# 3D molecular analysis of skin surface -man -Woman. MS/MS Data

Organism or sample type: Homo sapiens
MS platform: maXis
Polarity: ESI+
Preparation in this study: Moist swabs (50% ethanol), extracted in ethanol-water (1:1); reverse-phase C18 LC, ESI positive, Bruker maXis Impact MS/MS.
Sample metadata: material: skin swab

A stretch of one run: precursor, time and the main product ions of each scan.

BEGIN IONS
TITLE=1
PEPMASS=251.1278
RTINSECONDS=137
107.091 24
128.947 27
141.131 26
161.066 33
184.050 33
189.027 26
196.049 24
207.141 28
208.145 25
251.127 100
END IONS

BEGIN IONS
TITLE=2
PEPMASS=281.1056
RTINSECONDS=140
120.104 42
183.074 49
192.184 48
202.057 50
221.035 49
221.089 54
223.057 100
259.065 88
268.067 55
279.087 43
END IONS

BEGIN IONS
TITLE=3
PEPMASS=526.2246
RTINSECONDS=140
211.079 48
251.067 52
267.123 51
274.043 48
317.077 48
347.151 100
471.200 61
492.487 55
513.928 56
523.285 51
END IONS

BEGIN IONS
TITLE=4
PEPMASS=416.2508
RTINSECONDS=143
149.038 40
197.129 43
245.195 52
343.065 40
356.148 45
359.230 38
371.084 45
378.249 49
401.235 100
402.240 65
END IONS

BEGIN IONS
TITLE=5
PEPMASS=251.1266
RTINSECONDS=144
92.951 16
117.965 15
131.053 18
153.130 16
172.089 18
195.075 17
196.107 18
204.088 14
209.119 17
251.127 100
END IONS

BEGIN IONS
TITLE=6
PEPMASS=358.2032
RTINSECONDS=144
103.048 44
163.075 39
312.022 39
314.668 52
325.204 38
339.242 44
341.184 100
342.182 36
356.148 36
358.203 47
END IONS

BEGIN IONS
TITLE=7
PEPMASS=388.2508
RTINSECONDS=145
119.096 19
120.071 20
149.104 17
207.140 23
225.140 17
241.065 17
354.152 16
368.237 17
371.230 92
388.255 100
END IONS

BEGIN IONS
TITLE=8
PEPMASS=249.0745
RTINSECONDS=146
100.072 71
116.962 56
117.074 36
121.089 37
145.104 49
187.100 69
195.014 53
207.144 45
225.065 100
247.065 37
END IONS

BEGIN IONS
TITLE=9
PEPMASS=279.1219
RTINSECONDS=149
95.097 37
120.088 42
143.109 26
175.033 35
194.062 27
243.124 30
263.060 35
263.163 37
277.169 35
279.122 100
END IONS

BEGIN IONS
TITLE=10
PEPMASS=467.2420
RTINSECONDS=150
140.010 98
150.990 73
234.860 92
243.084 100
244.130 81
263.140 76
281.132 95
287.167 76
388.375 95
407.328 86
END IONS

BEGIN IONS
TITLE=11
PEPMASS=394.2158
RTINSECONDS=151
93.965 87
114.107 100
143.126 88
197.132 94
222.021 82
280.162 82
306.928 79
309.125 97
361.092 81
387.180 85
END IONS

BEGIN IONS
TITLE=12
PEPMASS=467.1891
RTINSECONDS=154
136.050 10
183.064 9
199.070 11
265.140 10
266.028 12
268.149 11
272.849 13
337.772 14
462.262 9
467.184 100
END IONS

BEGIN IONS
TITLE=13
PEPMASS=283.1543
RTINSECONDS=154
121.107 41
193.068 39
199.045 38
199.087 38
237.086 41
259.070 39
267.725 38
281.107 39
281.141 89
283.153 100
END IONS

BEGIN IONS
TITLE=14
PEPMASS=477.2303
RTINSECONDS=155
149.064 29
149.102 48
297.113 47
299.144 30
335.032 30
387.227 31
457.903 29
474.446 44
475.245 31
477.231 100
END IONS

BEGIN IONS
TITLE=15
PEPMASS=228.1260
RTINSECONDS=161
97.093 48
182.120 94
189.964 63
191.109 60
196.041 56
200.138 100
209.117 55
210.154 52
221.153 61
226.102 58
END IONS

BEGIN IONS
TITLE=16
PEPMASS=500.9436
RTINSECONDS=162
183.074 39
268.116 77
271.100 76
273.109 39
330.147 45
440.171 62
466.164 42
494.224 46
499.208 100
499.246 39
END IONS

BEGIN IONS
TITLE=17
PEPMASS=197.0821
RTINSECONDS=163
109.072 54
126.069 35
139.042 32
150.111 28
152.048 25
172.999 28
181.090 31
183.074 22
195.100 17
197.085 100
END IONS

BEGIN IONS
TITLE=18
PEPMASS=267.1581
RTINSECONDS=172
95.091 15
150.033 16
189.106 14
193.140 16
204.057 20
249.159 14
251.139 14
265.107 22
265.138 15
267.159 100
END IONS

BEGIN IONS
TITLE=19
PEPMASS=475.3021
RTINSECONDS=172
103.066 88
117.070 73
120.090 100
291.113 62
297.159 63
298.148 93
383.114 59
384.041 59
456.146 63
473.761 66
END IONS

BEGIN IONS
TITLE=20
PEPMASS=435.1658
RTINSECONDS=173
122.986 88
125.119 91
151.051 90
173.069 100
180.026 93
203.125 86
220.175 81
235.090 81
260.150 93
389.156 86
END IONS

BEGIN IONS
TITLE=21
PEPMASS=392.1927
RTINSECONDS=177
131.092 31
135.049 37
149.026 35
187.024 34
237.147 31
260.150 100
268.070 40
310.176 43
390.133 40
392.191 83
END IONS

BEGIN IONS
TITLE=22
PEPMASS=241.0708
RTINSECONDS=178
115.084 17
139.949 16
159.066 27
163.116 18
181.050 29
182.986 17
203.071 21
207.100 18
239.084 24
241.071 100
END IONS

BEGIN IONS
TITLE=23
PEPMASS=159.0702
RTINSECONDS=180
99.051 34
138.997 39
152.965 7
159.071 100
END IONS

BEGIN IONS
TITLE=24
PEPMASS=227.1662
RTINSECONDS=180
127.114 41
131.055 42
135.083 42
147.130 45
163.113 48
191.032 50
209.119 46
209.156 100
210.160 44
225.110 44
END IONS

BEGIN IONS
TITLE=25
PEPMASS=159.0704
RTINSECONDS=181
79.886 56
97.977 31
116.850 5
140.003 41
144.123 50
157.078 31
159.072 100
END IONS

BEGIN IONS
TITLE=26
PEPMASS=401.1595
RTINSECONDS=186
217.087 63
219.080 51
263.068 42
273.053 46
310.086 45
315.089 100
330.114 40
351.127 42
383.151 86
401.161 90
END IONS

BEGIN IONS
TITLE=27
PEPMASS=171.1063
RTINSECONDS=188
97.110 100
105.075 33
107.094 27
125.103 42
126.109 31
138.051 28
143.064 37
145.073 31
155.114 24
171.104 57
END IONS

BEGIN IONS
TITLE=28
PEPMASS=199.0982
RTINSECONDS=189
111.050 41
123.050 55
135.955 40
159.055 47
168.061 58
169.123 60
181.087 52
183.029 49
197.137 58
199.102 100
END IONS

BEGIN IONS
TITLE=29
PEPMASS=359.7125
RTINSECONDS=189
147.050 46
168.123 49
180.085 67
235.090 46
247.084 46
254.154 85
315.120 46
340.208 100
351.202 50
352.204 47
END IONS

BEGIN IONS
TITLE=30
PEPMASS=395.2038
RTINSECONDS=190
119.055 13
153.032 14
196.981 13
211.095 18
213.104 14
352.137 18
363.224 14
387.152 15
393.185 23
395.206 100
END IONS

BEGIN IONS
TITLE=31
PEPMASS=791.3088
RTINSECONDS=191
263.144 25
283.018 25
365.146 22
367.199 25
375.120 24
401.119 27
467.139 22
533.158 21
603.201 100
711.316 23
END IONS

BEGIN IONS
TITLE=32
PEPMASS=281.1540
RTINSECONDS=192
107.053 48
128.069 54
137.068 100
147.086 48
150.038 41
165.184 50
187.073 50
206.203 42
222.823 42
245.179 42
END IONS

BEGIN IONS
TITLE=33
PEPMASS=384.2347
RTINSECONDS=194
102.079 37
122.041 37
124.090 42
177.113 100
297.875 38
298.054 39
306.210 36
336.188 37
375.656 39
384.236 84
END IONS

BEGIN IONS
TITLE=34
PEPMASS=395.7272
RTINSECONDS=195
128.081 56
133.093 85
188.106 54
373.215 50
384.735 58
385.236 61
387.184 52
392.750 57
393.180 70
393.206 100
END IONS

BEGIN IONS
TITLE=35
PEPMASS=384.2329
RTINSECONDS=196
133.090 71
168.110 79
177.114 69
178.031 62
187.079 62
189.134 68
243.149 78
266.074 66
283.141 100
309.185 70
END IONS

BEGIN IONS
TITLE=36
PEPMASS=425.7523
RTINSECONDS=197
133.090 13
350.681 12
406.242 15
406.751 22
414.760 30
415.262 28
415.757 17
417.239 100
417.744 19
425.754 20
END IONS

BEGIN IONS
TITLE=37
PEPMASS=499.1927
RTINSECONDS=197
127.042 15
135.012 15
151.049 23
192.123 17
193.093 14
208.171 16
294.044 15
473.479 19
497.184 16
499.195 100
END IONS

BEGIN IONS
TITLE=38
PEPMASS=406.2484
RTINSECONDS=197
133.092 72
164.109 52
177.117 100
185.086 58
209.255 48
221.137 79
243.158 50
314.304 50
358.073 57
384.228 50
END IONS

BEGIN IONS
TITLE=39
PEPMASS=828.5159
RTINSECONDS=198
231.109 44
319.125 40
323.198 41
559.084 41
583.336 41
693.955 50
712.649 41
816.639 40
825.966 85
828.513 100
END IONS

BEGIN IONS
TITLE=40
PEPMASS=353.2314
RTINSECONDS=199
173.082 34
203.037 29
228.076 29
249.112 27
267.084 32
326.134 29
328.132 37
333.194 31
351.176 100
351.224 49
END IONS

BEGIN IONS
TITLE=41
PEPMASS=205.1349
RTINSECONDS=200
114.984 2
129.083 2
165.085 2
165.795 2
178.124 21
179.127 3
185.091 2
186.964 2
203.074 2
205.134 100
END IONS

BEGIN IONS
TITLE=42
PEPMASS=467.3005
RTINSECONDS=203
177.143 26
221.143 25
259.175 22
450.271 37
458.787 56
459.284 91
459.795 31
461.261 53
461.763 38
467.297 100
END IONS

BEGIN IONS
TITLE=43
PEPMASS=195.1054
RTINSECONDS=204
100.058 44
139.044 36
161.069 28
169.978 34
174.999 28
178.159 34
195.103 100
END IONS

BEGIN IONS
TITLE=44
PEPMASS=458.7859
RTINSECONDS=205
144.080 94
210.113 89
243.164 77
272.162 80
272.195 100
319.256 82
406.253 79
411.117 96
450.259 84
450.768 84
END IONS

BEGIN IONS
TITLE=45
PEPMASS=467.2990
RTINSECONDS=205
123.044 58
133.089 69
183.072 57
210.113 53
276.167 61
412.240 62
458.784 80
461.270 56
461.760 100
464.319 60
END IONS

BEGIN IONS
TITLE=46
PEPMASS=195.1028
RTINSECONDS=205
115.841 71
142.130 10
154.985 62
157.036 76
159.060 100
179.122 95
193.126 62
195.105 59
END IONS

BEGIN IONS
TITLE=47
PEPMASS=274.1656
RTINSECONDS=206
97.077 24
99.059 28
149.140 26
177.008 23
199.136 100
205.127 24
210.076 23
216.057 23
228.169 24
256.157 55
END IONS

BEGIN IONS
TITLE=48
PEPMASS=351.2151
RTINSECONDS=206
105.041 9
109.072 8
204.031 11
216.101 11
223.141 8
230.175 12
293.161 8
309.059 13
349.201 8
351.214 100
END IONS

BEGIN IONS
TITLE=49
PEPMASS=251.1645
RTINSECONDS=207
115.057 28
137.071 42
193.093 52
199.106 29
212.100 42
249.068 32
249.116 27
249.140 29
249.228 29
251.162 100
END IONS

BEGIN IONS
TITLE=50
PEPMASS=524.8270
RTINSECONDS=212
133.093 72
185.089 69
187.081 72
199.126 67
271.309 78
289.181 97
325.090 71
399.116 100
507.842 75
513.134 75
END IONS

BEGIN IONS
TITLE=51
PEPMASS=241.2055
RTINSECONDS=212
120.099 33
123.125 32
128.069 30
132.934 30
165.122 32
195.128 30
223.167 34
239.097 42
239.159 49
241.205 100
END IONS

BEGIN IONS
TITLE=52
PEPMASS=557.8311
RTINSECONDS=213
133.090 13
230.073 11
495.287 12
510.892 11
516.820 11
546.836 29
547.343 14
555.346 74
555.855 18
557.829 100
END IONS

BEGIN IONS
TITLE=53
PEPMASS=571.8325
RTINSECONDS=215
133.093 36
177.115 53
204.091 36
338.110 36
513.576 39
560.492 37
568.856 89
569.341 36
569.376 55
571.825 100
END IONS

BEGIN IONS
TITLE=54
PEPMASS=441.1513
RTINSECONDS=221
166.093 10
183.072 10
219.022 10
275.135 10
425.156 10
431.824 10
433.237 10
438.230 15
438.261 14
441.150 100
END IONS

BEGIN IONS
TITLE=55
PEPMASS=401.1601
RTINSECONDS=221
167.077 89
169.089 56
217.094 88
245.134 87
330.119 52
351.129 57
357.185 56
383.147 100
399.204 70
401.162 58
END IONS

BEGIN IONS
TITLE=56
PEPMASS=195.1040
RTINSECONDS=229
139.013 37
145.145 14
154.987 43
165.066 57
171.062 46
173.006 29
180.002 36
192.830 26
195.103 100
END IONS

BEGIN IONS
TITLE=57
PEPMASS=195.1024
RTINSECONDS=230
91.066 45
109.062 49
109.110 35
134.098 35
165.064 33
169.123 39
174.065 51
177.111 42
179.095 47
195.104 100
END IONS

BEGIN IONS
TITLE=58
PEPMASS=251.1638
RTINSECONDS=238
110.982 15
129.078 16
131.087 13
170.019 17
231.169 16
233.086 13
235.123 14
249.146 14
249.193 13
251.163 100
END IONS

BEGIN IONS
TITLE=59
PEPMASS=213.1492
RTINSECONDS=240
125.995 48
136.080 49
137.063 51
154.973 53
171.106 60
175.151 38
191.164 52
193.139 42
197.112 57
213.146 100
END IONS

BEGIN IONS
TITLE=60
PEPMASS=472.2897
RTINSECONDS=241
125.063 39
177.115 67
199.104 41
199.129 44
206.798 47
221.138 38
309.148 100
322.650 38
449.045 43
458.031 42
END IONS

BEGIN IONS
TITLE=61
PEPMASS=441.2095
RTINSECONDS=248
102.072 14
133.088 14
157.073 15
232.130 14
306.360 14
339.154 17
345.306 15
363.247 13
425.317 14
441.208 100
END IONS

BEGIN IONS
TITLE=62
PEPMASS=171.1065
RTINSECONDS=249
99.053 62
101.031 38
105.080 36
107.093 87
110.014 40
117.070 41
125.096 42
141.032 40
144.006 50
171.106 100
END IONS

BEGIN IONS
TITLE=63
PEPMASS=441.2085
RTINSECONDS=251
114.100 18
121.039 16
230.958 14
291.123 20
343.880 17
353.108 14
385.271 17
391.232 15
413.299 15
441.209 100
END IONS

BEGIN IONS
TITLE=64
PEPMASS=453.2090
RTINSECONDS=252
170.160 27
179.114 28
243.158 30
250.203 31
309.164 36
393.285 33
411.121 28
427.972 30
451.268 100
453.213 60
END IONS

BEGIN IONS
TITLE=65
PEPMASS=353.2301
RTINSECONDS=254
107.062 7
201.085 8
218.171 6
226.111 8
233.192 9
277.089 6
314.082 6
334.235 5
351.210 25
353.230 100
END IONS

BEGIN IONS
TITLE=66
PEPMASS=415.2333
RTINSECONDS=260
159.085 23
171.106 18
235.132 17
380.303 18
397.035 17
397.309 17
412.296 18
413.269 27
413.432 18
415.234 100
END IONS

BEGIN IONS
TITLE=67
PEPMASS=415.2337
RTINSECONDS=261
191.084 13
227.124 11
255.160 12
286.076 11
294.214 11
379.240 12
385.118 13
413.200 19
413.265 25
415.229 100
END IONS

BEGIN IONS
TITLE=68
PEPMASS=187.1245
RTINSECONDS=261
113.973 37
127.098 37
139.009 29
145.109 36
146.936 36
147.081 46
155.067 31
156.072 51
180.132 16
187.123 100
END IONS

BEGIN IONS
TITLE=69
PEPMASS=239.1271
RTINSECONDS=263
109.110 9
115.010 11
127.123 9
178.095 10
180.188 10
193.084 10
193.934 10
227.064 10
229.129 11
239.128 100
END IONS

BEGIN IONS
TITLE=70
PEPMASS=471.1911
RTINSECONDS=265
102.076 70
168.112 70
212.134 81
248.142 78
299.030 72
317.970 93
406.220 70
444.175 76
469.210 78
469.243 100
END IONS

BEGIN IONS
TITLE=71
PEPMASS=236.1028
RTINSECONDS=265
116.979 46
131.008 83
143.066 49
179.071 49
189.024 51
192.137 51
209.054 46
209.096 58
227.088 64
236.103 100
END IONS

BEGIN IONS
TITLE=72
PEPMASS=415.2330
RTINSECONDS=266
125.107 44
194.125 39
201.113 39
227.130 36
275.138 36
275.161 38
276.063 45
379.249 43
413.253 50
415.229 100
END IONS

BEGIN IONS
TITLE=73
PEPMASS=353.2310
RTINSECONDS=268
141.100 5
163.118 5
175.934 5
222.098 5
243.900 5
274.122 5
294.946 5
340.952 5
351.213 45
353.232 100
END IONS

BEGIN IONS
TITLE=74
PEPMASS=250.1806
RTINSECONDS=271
90.982 31
190.131 21
216.098 40
217.088 24
233.116 19
237.123 27
248.239 17
250.178 100
END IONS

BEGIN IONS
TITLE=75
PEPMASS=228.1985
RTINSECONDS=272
96.070 42
151.151 38
155.106 44
175.154 43
176.153 49
181.063 42
189.092 37
193.165 50
211.177 100
228.196 45
END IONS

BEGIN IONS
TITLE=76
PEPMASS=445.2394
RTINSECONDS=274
80.952 77
119.094 82
195.144 88
242.166 82
323.233 83
347.090 78
362.261 98
429.252 78
443.140 94
443.190 100
END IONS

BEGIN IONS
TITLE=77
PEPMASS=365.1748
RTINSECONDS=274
75.902 66
145.023 56
207.110 67
252.137 51
300.136 49
308.206 50
317.130 49
319.292 55
347.313 50
363.172 100
END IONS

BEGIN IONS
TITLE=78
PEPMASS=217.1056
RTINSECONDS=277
110.120 23
135.086 23
145.020 26
174.996 19
183.010 28
183.104 22
194.836 14
196.088 15
206.080 24
217.106 100
END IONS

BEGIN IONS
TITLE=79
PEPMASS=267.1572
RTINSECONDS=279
191.181 25
206.063 27
214.139 35
219.016 27
224.102 34
233.146 25
249.150 27
255.039 29
265.107 29
267.160 100
END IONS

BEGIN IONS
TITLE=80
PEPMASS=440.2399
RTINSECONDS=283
114.136 84
142.102 66
162.070 84
254.153 66
288.092 62
323.180 62
367.355 60
420.189 64
437.263 68
440.234 100
END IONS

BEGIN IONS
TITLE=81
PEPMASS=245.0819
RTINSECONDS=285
101.956 23
156.144 27
202.043 30
213.089 20
223.108 26
224.006 32
225.190 23
234.099 32
243.127 32
245.085 100
END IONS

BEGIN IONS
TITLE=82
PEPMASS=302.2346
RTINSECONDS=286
105.066 34
123.125 34
147.064 34
194.170 35
204.882 31
240.233 100
242.212 42
245.081 71
256.236 44
302.235 40
END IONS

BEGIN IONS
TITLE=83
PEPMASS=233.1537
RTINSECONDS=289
91.985 40
102.993 46
163.078 41
173.092 39
177.002 44
192.095 39
215.148 49
231.083 41
231.142 37
233.152 100
END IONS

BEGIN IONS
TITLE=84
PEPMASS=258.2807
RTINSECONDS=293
176.944 64
181.130 67
194.172 100
197.157 87
220.216 84
221.050 48
226.150 61
239.211 62
241.142 70
258.283 87
END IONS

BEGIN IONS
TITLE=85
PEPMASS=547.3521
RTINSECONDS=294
213.959 47
287.093 42
309.832 44
449.163 50
462.676 42
508.986 42
525.524 45
541.517 49
545.327 69
547.359 100
END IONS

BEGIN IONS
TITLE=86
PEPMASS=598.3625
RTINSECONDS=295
157.058 75
353.224 96
490.889 79
560.845 81
579.334 100
583.841 96
595.342 88
596.343 89
596.466 88
598.355 88
END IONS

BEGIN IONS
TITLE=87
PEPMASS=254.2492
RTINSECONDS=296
107.103 24
151.117 30
159.030 35
174.991 26
193.167 29
208.185 31
219.231 30
221.047 25
235.172 27
254.251 100
END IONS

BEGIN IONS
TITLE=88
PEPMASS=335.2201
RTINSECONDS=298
104.902 11
223.099 10
263.079 10
285.003 11
298.153 12
307.162 10
317.172 10
333.165 20
333.202 18
335.219 100
END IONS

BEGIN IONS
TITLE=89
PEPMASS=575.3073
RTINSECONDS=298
130.077 90
215.136 86
227.133 83
245.133 100
293.178 73
351.084 89
369.190 77
437.244 75
540.290 90
575.316 100
END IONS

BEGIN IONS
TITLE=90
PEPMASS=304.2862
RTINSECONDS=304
113.067 19
160.052 24
172.096 22
183.037 24
209.067 23
251.243 21
256.284 27
268.162 22
286.257 21
304.289 100
END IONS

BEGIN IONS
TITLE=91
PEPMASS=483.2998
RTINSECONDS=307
221.122 64
235.037 49
299.209 50
301.831 58
319.206 50
352.297 52
398.139 49
455.198 49
481.223 68
481.273 100
END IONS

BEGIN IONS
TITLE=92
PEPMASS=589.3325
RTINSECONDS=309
135.106 46
143.091 42
227.134 100
227.163 43
246.121 44
306.067 49
397.217 52
401.210 71
402.216 59
571.310 81
END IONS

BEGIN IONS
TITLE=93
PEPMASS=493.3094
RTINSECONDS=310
174.998 100
176.072 72
293.205 86
293.229 74
303.098 91
351.214 76
354.137 93
398.361 79
412.162 72
459.309 88
END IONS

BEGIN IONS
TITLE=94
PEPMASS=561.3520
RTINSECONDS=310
143.112 36
145.087 41
265.162 38
287.208 39
503.306 49
508.357 38
540.646 38
543.347 36
559.278 38
559.325 100
END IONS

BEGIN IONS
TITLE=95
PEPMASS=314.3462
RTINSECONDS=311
96.097 34
149.113 40
165.130 38
183.152 44
191.153 37
252.155 34
261.104 41
279.229 34
283.148 49
314.345 100
END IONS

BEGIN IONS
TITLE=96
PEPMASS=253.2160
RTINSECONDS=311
131.011 82
170.019 73
193.984 87
210.001 80
223.123 100
233.937 87
243.183 95
250.994 79
251.165 80
253.215 95
END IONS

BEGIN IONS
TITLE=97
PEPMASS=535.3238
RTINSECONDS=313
251.202 47
347.176 43
412.138 40
441.971 45
471.213 44
532.188 46
533.219 100
533.330 77
533.723 47
535.323 54
END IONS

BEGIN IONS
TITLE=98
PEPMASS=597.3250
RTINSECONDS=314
126.106 18
265.120 13
286.129 16
304.190 13
315.205 15
316.127 18
479.892 13
559.300 13
595.342 27
597.320 100
END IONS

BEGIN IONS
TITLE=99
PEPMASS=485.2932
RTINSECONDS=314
123.048 91
246.880 86
286.133 84
323.226 96
345.428 89
381.285 100
382.207 98
447.810 86
466.283 86
467.780 98
END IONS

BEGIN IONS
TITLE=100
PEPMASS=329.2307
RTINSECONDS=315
153.103 36
158.042 32
177.016 31
216.147 31
297.243 36
298.154 33
314.308 30
327.116 30
327.161 29
329.229 100
END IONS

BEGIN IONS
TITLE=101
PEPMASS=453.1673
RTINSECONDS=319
125.067 20
163.126 26
191.156 20
211.173 26
289.021 21
326.184 24
360.759 23
364.275 21
370.167 24
453.163 100
END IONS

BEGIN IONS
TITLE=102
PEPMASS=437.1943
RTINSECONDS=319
97.002 4
193.115 4
252.228 3
295.157 3
335.867 4
370.673 3
402.690 3
410.370 5
435.269 11
437.194 100
END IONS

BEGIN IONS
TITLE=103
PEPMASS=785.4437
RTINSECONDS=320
124.085 50
283.161 39
347.135 43
371.240 37
437.185 100
438.101 39
438.197 57
602.296 39
698.218 41
746.415 39
END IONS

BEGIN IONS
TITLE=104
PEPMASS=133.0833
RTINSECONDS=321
91.060 11
103.961 9
113.973 10
116.936 11
117.052 8
118.060 13
119.078 9
131.068 10
131.100 12
133.084 100
END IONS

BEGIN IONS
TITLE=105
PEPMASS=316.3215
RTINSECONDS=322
141.093 13
149.142 13
209.159 24
222.039 12
246.243 14
251.764 14
269.274 13
270.143 13
314.340 16
316.323 100
END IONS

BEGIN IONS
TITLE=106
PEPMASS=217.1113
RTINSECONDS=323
121.104 91
123.041 60
177.013 60
199.997 88
204.099 100
END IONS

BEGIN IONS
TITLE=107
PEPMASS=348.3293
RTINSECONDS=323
97.073 76
107.092 100
183.123 97
217.105 82
223.069 71
237.908 74
238.258 87
267.116 73
286.854 76
346.190 73
END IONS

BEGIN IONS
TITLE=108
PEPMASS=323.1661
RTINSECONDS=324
147.098 71
161.069 57
208.944 64
259.111 78
267.276 100
285.093 61
300.991 51
306.217 55
315.049 51
321.206 89
END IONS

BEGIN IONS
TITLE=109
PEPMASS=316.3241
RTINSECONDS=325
89.951 15
135.009 13
142.933 14
161.974 16
172.198 14
207.044 12
217.129 14
311.084 14
314.315 12
316.320 100
END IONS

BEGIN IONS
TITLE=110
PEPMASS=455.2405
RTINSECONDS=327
101.855 86
107.095 100
172.120 68
201.068 70
245.161 70
246.156 71
376.733 71
387.195 70
413.262 73
442.227 75
END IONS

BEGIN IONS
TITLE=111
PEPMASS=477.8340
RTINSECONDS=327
161.127 53
190.137 65
223.134 61
233.119 56
251.174 54
311.221 56
389.128 63
401.262 54
403.142 55
477.831 100
END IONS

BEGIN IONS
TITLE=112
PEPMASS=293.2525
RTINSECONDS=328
98.069 23
107.080 32
157.103 23
160.137 100
161.144 28
177.037 23
225.143 26
253.057 26
271.204 25
274.221 23
END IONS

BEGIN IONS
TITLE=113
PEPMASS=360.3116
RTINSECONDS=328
95.091 32
122.112 32
171.106 29
243.096 29
245.076 39
245.117 31
255.229 35
268.161 33
327.181 31
360.309 100
END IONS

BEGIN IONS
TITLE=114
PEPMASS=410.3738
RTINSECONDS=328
104.904 21
198.192 21
212.071 20
281.179 21
300.188 22
329.922 20
356.173 30
383.156 20
395.831 20
410.369 100
END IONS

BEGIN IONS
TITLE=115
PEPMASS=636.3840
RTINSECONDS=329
123.048 73
172.224 67
180.902 69
307.223 58
337.102 100
403.250 69
566.975 64
631.697 73
633.371 81
634.348 64
END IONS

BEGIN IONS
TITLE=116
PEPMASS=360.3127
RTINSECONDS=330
132.106 64
152.992 34
165.161 38
200.919 34
219.169 32
221.200 34
251.079 43
259.018 38
343.252 38
360.309 100
END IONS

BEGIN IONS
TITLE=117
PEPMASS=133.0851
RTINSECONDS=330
106.078 10
118.059 22
121.104 13
125.020 10
131.169 12
133.084 100
END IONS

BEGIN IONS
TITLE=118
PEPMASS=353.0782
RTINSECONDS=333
139.168 82
194.103 92
211.075 100
220.104 71
276.067 85
287.177 77
287.201 77
312.124 74
333.210 62
337.229 89
END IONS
